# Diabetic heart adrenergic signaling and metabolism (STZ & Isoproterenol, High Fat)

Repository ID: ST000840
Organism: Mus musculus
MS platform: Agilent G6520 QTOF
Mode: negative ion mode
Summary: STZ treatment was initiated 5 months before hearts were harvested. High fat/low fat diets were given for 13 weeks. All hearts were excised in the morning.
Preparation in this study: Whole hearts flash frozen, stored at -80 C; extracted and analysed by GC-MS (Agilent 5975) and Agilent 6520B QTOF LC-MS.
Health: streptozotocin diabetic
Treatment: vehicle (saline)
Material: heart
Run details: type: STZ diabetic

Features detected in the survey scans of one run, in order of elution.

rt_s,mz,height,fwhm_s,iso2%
767,342.815,1.6e3,102,-
768,310.788,2.1e3,24,-
768,368.745,1.6e3,93,-
768,334.811,9.5e2,21,-
768,176.040,9.5e2,84,-
769,225.092,2.8e3,23,-
770,222.879,1.6e3,97,-
770,287.047,9.4e2,6,-
770,112.892,9.2e2,74,-
770,503.258,8.8e2,26,-
770,174.052,7.9e2,44,-
771,294.812,3.5e3,97,-
771,114.976,1.8e3,83,-
771,180.946,1.1e3,76,-
771,384.716,8.5e2,19,-
771,489.258,8.4e2,9,-
771,302.771,7.9e2,30,-
772,156.985,3.2e3,80,-
772,366.751,1.1e3,29,-
773,360.788,8.7e2,45,-
774,308.089,2.1e3,11,-
774,230.904,1.2e3,58,-
774,405.146,1.2e3,6,-
774,192.950,1.1e3,16,-
774,334.816,1.1e3,8,-
774,818.544,1.0e3,16,-
774,433.280,8.7e2,43,-
775,276.845,2.7e3,83,-
775,358.789,2.2e3,86,-
775,270.838,1.1e3,9,-
775,370.746,9.8e2,11,-
776,172.991,1.4e3,8,-
776,196.915,1.2e3,22,-
776,529.275,8.8e2,61,-
777,441.120,3.7e3,119,-
777,312.784,1.7e3,80,-
777,489.264,9.1e2,5,-
777,864.539,8.9e2,16,-
778,228.841,1.6e3,79,-
778,414.755,8.4e2,68,-
779,172.996,1.1e3,22,-
779,210.907,8.6e2,34,-
780,132.934,2.9e3,112,-
780,247.036,8.9e2,11,-
780,327.219,8.2e2,13,-
781,290.079,2.3e3,10,-
781,350.775,1.6e3,82,-
781,72.967,1.4e3,84,-
781,442.120,1.2e3,16,-
781,434.720,8.5e2,68,-
782,432.722,1.5e3,76,-
783,443.119,1.8e3,97,-
783,230.838,1.7e3,63,-
783,405.149,1.2e3,11,-
784,292.819,2.5e3,82,-
784,60.991,2.2e3,65,-
784,416.748,1.1e3,86,-
784,384.717,9.7e2,22,-
784,176.039,8.3e2,18,-
785,503.263,1.2e3,10,-
785,134.929,9.0e2,26,-
785,426.705,7.8e2,42,-
787,195.045,3.2e3,16,-
787,156.908,1.6e3,85,-
787,196.918,1.4e3,4,-
787,336.807,8.4e2,6,-
787,776.533,8.0e2,15,-
788,310.786,2.5e3,65,-
788,442.124,1.4e3,116,-
788,386.715,1.0e3,31,-
788,334.810,9.2e2,12,-
788,318.853,8.2e2,36,-
789,138.936,4.1e3,124,-
789,296.809,1.9e3,97,-
789,374.764,1.8e3,55,-
790,192.951,1.0e3,43,-
790,370.742,1.0e3,13,-
791,238.853,2.8e3,83,-
792,515.263,9.2e2,32,-
792,818.531,7.8e2,13,-
793,461.256,8.9e2,51,-
793,430.727,7.9e2,21,-
793,862.495,7.8e2,14,-
797,366.750,1.5e3,44,-
797,487.268,1.2e3,70,-
797,864.554,9.5e2,9,-
798,307.106,1.3e3,10,-
798,270.838,1.2e3,9,-
799,154.910,4.3e3,7,-
799,503.258,9.2e2,18,-
800,117.014,1.9e3,11,-
800,260.107,1.5e3,10,-
801,154.937,2.8e3,7,-
801,116.031,1.2e3,8,-
801,470.241,9.9e2,23,-
801,433.282,9.3e2,23,-
802,350.779,1.3e3,13,-
802,256.231,9.8e2,9,-
803,196.915,1.2e3,23,-
803,288.799,9.2e2,9,-
806,334.815,9.4e2,15,-
807,247.034,1.2e3,68,-
807,136.930,9.1e2,99,-
808,248.964,9.6e2,7,-
809,304.771,8.4e2,40,-
811,212.870,1.1e3,8,-
811,405.145,1.1e3,32,-
812,864.549,9.8e2,26,-
815,284.260,8.4e2,28,-
815,501.253,7.9e2,36,-
818,154.937,2.7e3,34,-
819,366.753,8.9e2,24,-
820,489.265,9.1e2,16,-
821,212.867,1.1e3,6,-
821,230.906,8.9e2,11,-
822,764.496,9.5e2,19,-
823,433.283,9.9e2,29,-
824,228.839,1.2e3,15,-
824,1159.965,8.1e2,174,-
825,280.835,8.1e2,29,-
827,248.966,1.2e3,39,-
827,122.963,1.0e3,31,-
827,366.748,8.9e2,16,-
829,215.025,9.6e2,28,-
829,270.839,9.2e2,33,-
830,333.052,1.5e3,7,-
830,204.970,1.4e3,6,-
833,196.919,1.1e3,8,-
833,489.264,9.2e2,12,-
833,131.039,7.9e2,27,-
835,247.034,9.3e2,13,-
835,249.018,9.0e2,10,-
835,470.244,8.0e2,17,-
837,283.903,9.0e2,8,-
837,363.857,7.9e2,7,-
838,275.944,9.0e2,11,-
838,299.878,8.3e2,6,-
838,365.849,8.2e2,7,-
838,301.873,8.2e2,7,-
838,347.883,8.0e2,8,-
839,307.891,2.9e3,9,-
839,209.971,2.7e3,9,-
839,291.915,2.7e3,8,-
839,229.937,1.1e3,6,-
839,275.940,1.1e3,11,-
839,436.884,1.0e3,5,-
840,227.939,4.0e3,9,-
840,245.909,3.0e3,9,-
840,267.955,2.9e3,7,-
840,189.982,2.6e3,9,-
840,364.950,1.6e3,7,-
840,251.981,1.6e3,10,-
840,191.979,1.1e3,10,-
840,211.964,9.9e2,12,-
840,363.950,9.5e2,5,-
841,346.978,3.2e3,9,-
841,511.961,2.3e3,6,-
841,474.004,2.2e3,6,-
841,495.987,1.8e3,6,-
841,205.956,1.7e3,9,-
841,533.944,1.6e3,6,-
841,309.022,1.5e3,8,-
841,458.031,1.2e3,6,-
841,517.968,1.0e3,7,-
841,571.899,9.6e2,6,-
841,418.919,8.0e2,7,-
842,134.890,1.6e3,22,-
842,965.601,1.2e3,10,-
842,547.960,1.5e3,8,-
842,229.933,9.1e2,4,-
843,525.975,2.1e3,7,-
843,509.999,1.9e3,9,-
843,531.983,1.2e3,7,-
843,488.018,9.7e2,6,-
843,136.886,8.9e2,14,-
844,360.991,3.0e3,9,-
844,323.038,1.7e3,8,-
844,510.004,1.5e3,7,-
844,583.951,1.0e3,9,-
845,539.991,2.1e3,8,-
845,545.997,1.1e3,7,-
846,130.083,8.8e2,14,-
847,337.053,2.8e3,8,-
847,979.616,1.4e3,11,-
847,448.939,9.3e2,10,-
848,375.008,4.3e3,9,-
848,219.971,3.6e3,12,-
848,575.988,2.8e3,8,-
848,281.970,2.0e3,13,-
848,591.961,2.0e3,8,-
848,613.940,1.7e3,7,-
848,560.013,1.6e3,7,-
848,221.969,1.6e3,11,-
848,554.004,1.4e3,7,-
848,629.916,1.1e3,7,-
848,359.034,8.8e2,9,-
849,259.924,2.4e3,13,-
849,464.914,1.8e3,9,-
849,597.968,1.2e3,8,-
849,480.887,1.2e3,9,-
